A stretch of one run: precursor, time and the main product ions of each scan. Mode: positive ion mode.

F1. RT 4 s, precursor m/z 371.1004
91.0573:16
149.0446:8
256.9252:3
266.9993:4
268.9779:9
274.9373:2
281.0500:4
285.0091:100
299.0610:5
355.0693:39

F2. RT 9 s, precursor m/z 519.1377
404.8424:18
424.6937:14
442.9481:16
458.9713:23
477.8501:100
495.8286:19
500.9256:72
501.9788:24
503.0963:30
507.3338:47

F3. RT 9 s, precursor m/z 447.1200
149.0449:27
158.9639:20
216.9491:100
234.9598:57
258.9370:29
261.0724:31
343.0138:34
350.9020:14
360.0284:14
361.0250:85

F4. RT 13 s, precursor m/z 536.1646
149.0446:43
167.0551:16
221.0841:11
223.0633:9
281.0506:63
299.0611:100
341.0175:7
344.9758:27
359.0277:16
415.0356:34

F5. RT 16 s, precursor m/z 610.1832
149.0447:14
221.0842:25
239.0946:14
281.0504:13
285.0092:35
299.0613:19
355.0696:100
400.9842:9
415.0359:8
418.9940:6

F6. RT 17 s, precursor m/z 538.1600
149.0446:74
167.0550:21
281.0508:50
282.0512:23
283.0480:55
299.0612:85
300.0620:41
301.0584:100
346.9726:34
417.0334:51

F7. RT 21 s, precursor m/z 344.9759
120.9663:29
233.0918:22
268.9762:22
288.2907:31
313.2183:23
317.0920:55
326.0730:35
327.0716:100
327.2127:34
344.9720:47

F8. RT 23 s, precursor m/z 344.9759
213.1584:5
233.0348:4
263.2464:3
283.2083:4
299.2027:4
308.9812:6
326.1217:15
327.1325:100
328.1078:6
328.9416:10

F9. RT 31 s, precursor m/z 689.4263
133.0854:22
168.9888:8
250.1951:8
371.1610:8
387.8950:9
421.1255:8
509.1377:10
613.9598:8
671.4185:14
689.4364:100

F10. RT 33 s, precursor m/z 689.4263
629.3765:11
645.4006:18
653.4193:13
654.3804:9
671.4092:100
672.3688:49
674.7471:9
678.6813:13
679.8821:8
680.6405:13

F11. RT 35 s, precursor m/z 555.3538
495.2395:8
511.2287:8
519.2932:9
520.3002:5
524.9979:6
537.2793:79
538.2545:25
538.9277:5
546.1327:18
546.9472:100

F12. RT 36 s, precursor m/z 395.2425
335.1820:13
349.2150:7
351.2013:9
353.0682:5
359.2102:16
367.2322:8
377.2211:100
378.2135:24
385.9872:12
387.0444:6

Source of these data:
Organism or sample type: Homo sapiens
Instrument: LTQ Orbitrap Velos
Preparation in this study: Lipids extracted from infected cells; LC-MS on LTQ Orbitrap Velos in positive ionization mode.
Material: cells
Treatment: icSARS-CoV delta ORF6 mutant infection
Time: 48 h post-infection
Strain: 2B4
Method: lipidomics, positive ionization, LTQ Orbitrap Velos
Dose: MOI 5
Dataset: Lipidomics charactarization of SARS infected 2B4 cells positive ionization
